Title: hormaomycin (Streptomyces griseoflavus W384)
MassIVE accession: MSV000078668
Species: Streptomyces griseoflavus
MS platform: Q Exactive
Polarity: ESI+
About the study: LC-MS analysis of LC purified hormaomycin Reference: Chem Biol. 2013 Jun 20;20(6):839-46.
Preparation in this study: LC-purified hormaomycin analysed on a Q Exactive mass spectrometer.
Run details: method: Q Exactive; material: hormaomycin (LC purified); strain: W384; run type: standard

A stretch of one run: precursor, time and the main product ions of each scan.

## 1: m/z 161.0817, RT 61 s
(161.0818 100%) (134.0711 18%) (121.0640 23%) (120.0556 83%) (119.0603 19%) (111.0552 9%) (108.0557 7%) (107.0602 5%) (105.0449 2%) (96.0447 21%) (95.0607 16%) (94.0532 2%) (94.0403 2%) (93.0451 60%) (81.0450 2%) (80.0497 2%) (79.0295 14%) (78.0343 3%) (69.0533 2%) (69.0452 7%) (68.0500 34%) (67.0297 8%) (66.0343 4%) (54.0346 9%)

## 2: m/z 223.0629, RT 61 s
(223.0630 100%) (210.0105 5%) (209.0121 15%) (207.0313 20%) (193.1584 7%) (149.0231 27%) (137.0959 5%) (121.0284 5%) (118.8354 4%) (96.0987 4%) (91.0578 35%) (73.0473 10%) (69.0708 4%) (57.0705 8%) (50.0534 4%)

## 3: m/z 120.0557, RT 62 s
(120.0557 100%) (95.0496 3%) (94.0485 3%) (93.0702 9%) (93.0451 47%) (91.0546 17%) (81.0452 7%) (80.0329 2%) (79.0296 61%) (68.0501 9%) (66.0345 3%) (52.0189 7%)

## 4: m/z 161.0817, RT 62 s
(161.0818 100%) (144.0551 4%) (136.0500 3%) (134.0712 21%) (121.0640 27%) (120.0556 91%) (119.0604 19%) (111.0553 7%) (108.0556 8%) (107.0603 6%) (105.0446 4%) (96.0447 26%) (95.0608 23%) (94.0533 2%) (94.0480 2%) (94.0405 2%) (93.0451 76%) (81.0452 5%) (80.0499 2%) (79.0295 21%) (78.0343 4%) (69.0453 10%) (68.0501 42%) (67.0296 7%) (66.0345 5%) (54.0345 10%) (52.0189 2%)

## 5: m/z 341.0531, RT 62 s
(341.0530 9%) (303.0195 12%) (286.0089 12%) (285.0088 45%) (269.9780 4%) (268.9775 17%) (93.0370 3%) (92.0571 5%) (91.0577 100%) (73.0474 25%)

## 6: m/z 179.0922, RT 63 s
(179.0923 11%) (161.0818 4%) (138.0858 8%) (137.0819 100%) (120.0556 5%) (110.0714 4%) (96.0634 2%) (96.0563 2%) (95.0607 38%) (69.0452 2%) (68.0500 8%)

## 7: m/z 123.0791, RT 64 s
(84.0560 45%) (83.0608 4%) (83.0563 10%) (82.0530 100%)

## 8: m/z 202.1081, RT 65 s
(202.1083 16%) (180.0961 6%) (179.0923 69%) (162.0856 9%) (161.0818 100%) (159.0658 3%) (136.0505 4%) (134.0713 2%) (132.0556 3%) (121.0635 2%) (120.0556 8%) (119.0603 3%) (114.0552 3%) (93.0450 3%) (68.0500 3%) (66.0345 3%) (57.0706 4%)

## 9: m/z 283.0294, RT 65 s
(283.0291 72%) (281.0501 3%) (269.9771 21%) (269.0071 4%) (268.9774 100%) (267.9998 5%) (266.9983 30%) (265.0200 2%) (258.9573 3%) (233.9150 2%) (228.9996 2%) (227.0215 11%) (226.0412 8%) (225.0417 24%) (91.0577 30%) (73.0473 5%) (71.0863 3%) (70.8782 2%) (69.0703 2%)

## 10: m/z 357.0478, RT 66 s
(342.9971 13%) (285.0097 9%) (268.9781 4%) (93.0546 2%) (93.0370 2%) (92.0569 4%) (91.0578 100%) (73.0473 19%)

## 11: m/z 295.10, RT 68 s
(283.0298 28%) (281.0505 5%) (269.0141 5%) (268.9770 5%) (266.9982 6%) (227.0403 4%) (227.0212 13%) (226.0430 22%) (225.0423 100%) (91.0578 59%) (73.0473 7%)

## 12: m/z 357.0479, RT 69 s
(343.9974 3%) (342.9960 10%) (286.0090 3%) (285.0082 6%) (268.9773 3%) (93.0546 5%) (92.0572 6%) (91.0577 100%) (73.0473 20%)

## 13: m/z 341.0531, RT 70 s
(341.0517 7%) (304.0194 2%) (303.0183 7%) (287.0054 5%) (286.0086 9%) (285.0087 40%) (269.9781 4%) (268.9772 15%) (93.0545 4%) (93.0370 3%) (91.0577 100%) (73.0473 21%)

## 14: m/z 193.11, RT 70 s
(193.1078 20%) (179.0923 24%) (162.0859 9%) (161.0817 100%) (149.0821 4%) (125.0822 4%) (120.0551 6%) (109.1011 3%) (95.0859 3%) (81.0704 4%)

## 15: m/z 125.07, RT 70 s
(84.0560 39%) (83.0608 4%) (83.0563 12%) (83.0501 2%) (82.0530 100%)

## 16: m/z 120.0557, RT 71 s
(120.0556 31%) (93.0703 4%) (93.0450 15%) (91.0547 4%) (82.0530 100%) (81.0452 4%) (79.0295 19%) (68.0500 3%) (52.0189 2%)

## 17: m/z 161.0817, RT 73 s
(161.0819 100%) (144.0551 2%) (137.0587 2%) (136.0506 5%) (134.0712 17%) (121.0640 26%) (121.0397 2%) (120.0557 87%) (119.0604 19%) (111.0554 10%) (110.0602 2%) (108.0557 7%) (107.0606 3%) (105.0448 3%) (96.0447 23%) (95.0608 19%) (94.0533 3%) (94.0403 7%) (93.0451 60%) (80.0499 2%) (79.0296 16%) (69.0452 7%) (68.0501 38%) (67.0296 6%) (66.0344 7%) (57.0456 2%) (54.0346 7%)

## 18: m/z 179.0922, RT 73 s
(179.0923 12%) (161.0820 4%) (138.0862 5%) (137.0819 100%) (120.0556 5%) (110.0711 3%) (96.0560 2%) (95.0607 31%) (68.0501 7%)

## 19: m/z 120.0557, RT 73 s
(120.0556 100%) (105.0701 2%) (105.0448 2%) (103.0545 3%) (95.0495 3%) (94.0485 3%) (93.0702 10%) (93.0450 46%) (91.0544 15%) (81.0451 8%) (80.0329 2%) (79.0295 64%) (68.0501 10%) (66.0344 2%) (52.0189 6%)

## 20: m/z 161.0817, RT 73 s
(161.0818 100%) (144.0553 2%) (136.0504 5%) (134.0711 22%) (121.0640 29%) (120.0556 96%) (119.0604 19%) (111.0553 10%) (108.0563 7%) (107.0604 6%) (96.0447 28%) (95.0608 19%) (94.0529 5%) (94.0404 2%) (93.0451 75%) (92.0407 2%) (81.0451 5%) (80.0498 5%) (79.0422 4%) (79.0295 20%) (78.0343 2%) (69.0453 10%) (68.0501 44%) (67.0297 8%) (66.0344 6%) (54.0346 12%) (52.0189 2%)

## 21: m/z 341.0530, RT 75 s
(341.0534 8%) (304.0202 4%) (303.0195 15%) (287.0067 2%) (286.0091 9%) (285.0087 35%) (269.9778 4%) (268.9773 16%) (266.9987 2%) (114.0734 4%) (109.0681 2%) (93.0372 3%) (92.0428 2%) (91.0577 100%) (79.0215 3%) (73.0473 13%)

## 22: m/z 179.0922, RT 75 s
(179.0924 11%) (161.0818 4%) (138.0862 7%) (137.0819 100%) (124.0872 2%) (120.0557 5%) (110.0714 4%) (96.0639 2%) (95.0607 34%) (69.0453 2%) (68.0501 7%)

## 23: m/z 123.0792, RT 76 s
(84.0560 39%) (83.0608 4%) (83.0563 11%) (82.0530 100%)

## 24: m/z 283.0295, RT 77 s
(283.0294 62%) (281.0493 3%) (269.9777 18%) (268.9774 100%) (267.9986 11%) (266.9985 34%) (227.0207 9%) (226.0420 10%) (225.0425 25%) (211.7903 2%) (134.0233 2%) (116.0381 2%) (92.0452 2%) (91.0577 35%) (73.0473 4%) (71.0862 2%) (57.0704 4%)

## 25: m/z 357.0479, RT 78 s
(342.9960 10%) (286.0097 4%) (285.0081 10%) (92.0568 4%) (91.0577 100%) (73.0474 21%)

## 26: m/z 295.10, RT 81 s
(285.0067 2%) (283.0298 26%) (281.0505 6%) (269.0110 6%) (268.9776 5%) (266.9974 6%) (227.0403 4%) (227.0209 9%) (226.0429 20%) (225.0423 100%) (91.0577 64%) (73.0472 7%)

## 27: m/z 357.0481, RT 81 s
(344.9768 6%) (343.9971 3%) (342.9962 9%) (285.0100 7%) (93.0544 5%) (92.0570 6%) (91.0578 100%) (73.0474 19%)

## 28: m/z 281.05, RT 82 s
(281.0503 2%) (268.9773 8%) (266.9993 5%) (227.0210 2%) (226.0433 3%) (225.0419 14%) (167.0334 3%) (151.0283 3%) (150.0263 16%) (149.0230 100%) (91.0578 7%) (57.0706 7%)

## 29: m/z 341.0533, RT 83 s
(341.0543 6%) (305.0187 3%) (303.0198 8%) (287.0064 8%) (286.0091 9%) (285.0089 39%) (269.9770 3%) (268.9774 14%) (266.9974 2%) (93.0546 2%) (91.0578 100%) (73.0474 20%)

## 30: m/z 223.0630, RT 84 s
(223.0629 100%) (209.0105 12%) (207.1233 4%) (207.0321 14%) (188.8896 3%) (179.0924 21%) (178.1334 10%) (161.0822 6%) (156.9935 3%) (149.0230 18%) (143.8280 3%) (139.0385 4%) (137.0816 10%) (133.1023 3%) (121.0285 10%) (107.1035 2%) (95.0857 4%) (91.0576 25%) (81.0089 3%) (73.0475 3%) (68.9205 3%) (64.9443 3%)

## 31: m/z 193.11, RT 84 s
(193.1078 19%) (179.0922 24%) (167.0551 3%) (162.0852 8%) (161.0818 100%) (149.0819 5%) (135.0802 2%) (134.0710 4%) (125.0816 5%) (120.0557 5%) (95.0858 4%) (93.0700 3%) (81.0702 2%)

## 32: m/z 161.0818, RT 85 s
(161.0818 100%) (144.0552 2%) (136.0510 3%) (134.0713 20%) (121.0645 22%) (120.0556 87%) (119.0604 19%) (111.0555 9%) (108.0557 7%) (107.0603 3%) (105.0449 3%) (96.0447 21%) (95.0608 17%) (94.0532 2%) (94.0478 2%) (94.0406 5%) (93.0451 69%) (80.0499 2%) (80.0377 2%) (79.0297 17%) (69.0453 7%) (68.0501 34%) (67.0297 7%) (66.0344 5%) (54.0346 8%)

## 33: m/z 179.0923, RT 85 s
(179.0924 11%) (161.0822 4%) (138.0859 7%) (137.0820 100%) (124.0869 3%) (120.0557 5%) (110.0714 4%) (95.0607 34%) (69.0453 2%) (68.0501 8%)

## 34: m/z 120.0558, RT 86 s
(120.0556 100%) (105.0701 2%) (103.0545 2%) (95.0494 2%) (94.0484 3%) (93.0703 9%) (93.0451 44%) (91.0545 14%) (81.0452 7%) (80.0329 3%) (79.0295 67%) (68.0500 10%) (66.0345 3%) (52.0189 7%)

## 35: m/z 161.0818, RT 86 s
(161.0817 100%) (136.0501 5%) (134.0710 21%) (122.0669 2%) (121.0641 28%) (120.0556 98%) (119.0603 19%) (111.0553 10%) (110.0600 2%) (108.0558 8%) (107.0604 7%) (105.0448 4%) (96.0446 29%) (95.0607 18%) (94.0531 5%) (94.0482 4%) (94.0404 4%) (93.0451 87%) (81.0451 3%) (80.0499 4%) (79.0421 4%) (79.0295 20%) (78.0342 4%) (69.0453 11%) (68.0501 45%) (67.0296 8%) (66.0343 6%) (54.0346 12%)

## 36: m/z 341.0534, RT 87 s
(341.0529 9%) (303.0195 9%) (286.0090 13%) (285.0088 42%) (269.9772 4%) (268.9774 19%) (91.0578 100%) (73.0474 23%)

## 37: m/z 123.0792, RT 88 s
(84.0560 43%) (83.0608 3%) (83.0563 9%) (82.0530 100%)

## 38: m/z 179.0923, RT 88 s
(179.0924 13%) (161.0818 5%) (138.0864 6%) (137.0819 100%) (124.0868 3%) (120.0557 6%) (110.0715 3%) (96.0639 3%) (95.0607 34%) (69.0455 2%) (68.0501 8%)

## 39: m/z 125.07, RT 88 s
(123.0790 2%) (84.0560 43%) (83.0609 4%) (83.0563 10%) (82.0530 100%)

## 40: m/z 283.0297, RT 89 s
(283.0292 70%) (281.0500 3%) (270.9547 4%) (269.9783 21%) (268.9769 100%) (267.9998 4%) (266.9982 29%) (227.0209 5%) (226.0423 5%) (225.0423 27%) (211.0266 3%) (195.8154 2%) (153.1586 2%) (151.0276 3%) (91.0577 34%) (73.0474 6%) (71.0858 3%) (69.0705 3%) (57.0705 3%)
